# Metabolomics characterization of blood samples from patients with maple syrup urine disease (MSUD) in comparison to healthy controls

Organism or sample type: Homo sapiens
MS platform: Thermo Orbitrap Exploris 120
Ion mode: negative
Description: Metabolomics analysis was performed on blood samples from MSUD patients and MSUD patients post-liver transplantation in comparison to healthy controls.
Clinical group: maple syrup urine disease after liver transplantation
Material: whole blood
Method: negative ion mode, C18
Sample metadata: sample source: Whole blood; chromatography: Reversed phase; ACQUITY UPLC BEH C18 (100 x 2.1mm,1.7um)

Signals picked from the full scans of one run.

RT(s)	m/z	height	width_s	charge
30	530.9890	1.2e6	1	-
30	546.9631	1.1e6	1	-
30	330.8979	1.1e6	2	-
30	224.9783	1.0e6	1	-
30	614.9283	9.8e5	1	-
30	170.0435	9.8e5	1	-
30	548.8991	9.2e5	1	-
30	510.8781	8.9e5	1	-
30	428.8751	8.8e5	1	-
30	606.8578	8.7e5	1	-
30	590.8839	8.5e5	1	-
30	253.0306	8.2e5	1	-
30	630.9021	8.1e5	1	-
30	502.9357	7.6e5	1	-
30	171.0275	1.3e7	1	1
30	187.0014	7.8e6	1	-
30	201.0380	6.1e6	1	1
30	217.0120	5.5e6	1	-
30	145.0619	2.9e6	1	-
30	254.9679	2.3e6	2	-
30	146.9831	1.6e6	1	-
30	88.0404	1.6e6	1	-
30	172.9858	1.5e6	1	-
30	227.0649	1.1e6	1	-
30	216.0280	1.0e6	1	-
30	299.0025	8.2e5	1	-
30	243.0389	7.7e5	1	-
30	89.0244	4.5e7	1	1
30	305.0688	4.4e6	1	2
30	201.0255	3.0e6	2	-
30	118.0510	2.8e6	1	-
30	200.0540	1.4e6	1	-
30	687.0565	1.1e6	1	1
30	230.0646	9.5e5	1	-
30	671.0830	8.9e5	1	-
30	709.0386	7.7e5	1	-
30	119.0350	3.3e6	2	-
30	161.0455	2.5e6	1	1
30	611.1449	2.3e6	1	1
30	649.1008	2.1e6	1	1
30	101.0244	2.1e6	2	-
30	225.0616	1.5e6	1	-
30	298.1144	1.2e6	1	-
30	337.0545	1.0e6	1	-
31	89.0244	5.2e7	2	-
31	179.0561	1.8e7	2	1
31	113.0244	2.6e6	2	1
31	239.0773	2.3e6	2	1
31	181.0718	1.8e6	1	-
31	143.0350	1.4e6	2	1
31	269.0878	2.0e7	2	1
31	71.0138	4.6e6	2	1
31	87.0087	3.9e6	1	1
31	267.0722	7.1e6	1	-
31	310.1145	2.8e6	1	-
31	308.0988	5.0e6	1	-
32	347.0397	6.1e7	1	1
32	384.9957	1.0e7	1	1
32	154.0622	7.5e6	1	1
32	128.0353	6.4e6	1	-
32	369.0217	3.5e6	1	1
32	420.9726	1.9e6	1	-
32	482.9729	1.5e6	1	-
32	466.9989	1.2e6	1	-
32	458.9284	1.0e6	1	-
32	429.0581	9.9e5	1	-
32	442.9544	8.3e5	1	-
32	404.9986	8.1e5	1	-
32	306.0765	8.1e7	1	1
32	167.0210	2.6e7	1	1
32	215.0328	1.7e7	8	1
32	344.0324	1.2e7	1	1
32	88.0404	7.9e6	1	-
32	130.0622	6.4e6	1	1
32	328.0586	5.0e6	1	1
32	377.0856	3.7e6	1	1
32	103.0401	3.1e6	1	-
32	505.9886	2.4e6	2	1
32	290.0882	1.9e6	1	1
32	134.8947	1.7e6	1	-
32	228.0392	1.7e6	1	-
32	212.0653	1.4e6	1	-
32	341.1089	1.1e6	1	-
32	126.9646	1.0e6	2	-
32	203.9947	9.7e5	1	-
32	256.0593	2.1e7	1	1
32	346.0558	1.3e7	1	-
32	199.0379	1.1e7	1	1
32	426.0223	9.2e6	1	1
32	201.0255	8.7e6	2	1
32	226.9964	4.0e6	1	1
32	263.4753	2.2e6	1	2
32	223.0823	2.1e6	1	1
32	463.9781	2.0e6	1	-
32	187.0099	1.9e6	2	1
32	158.9391	1.9e6	1	-
32	258.0750	1.8e6	1	-
32	275.0540	1.5e6	1	-
32	444.0329	1.2e6	1	-
32	197.0316	1.1e6	1	-
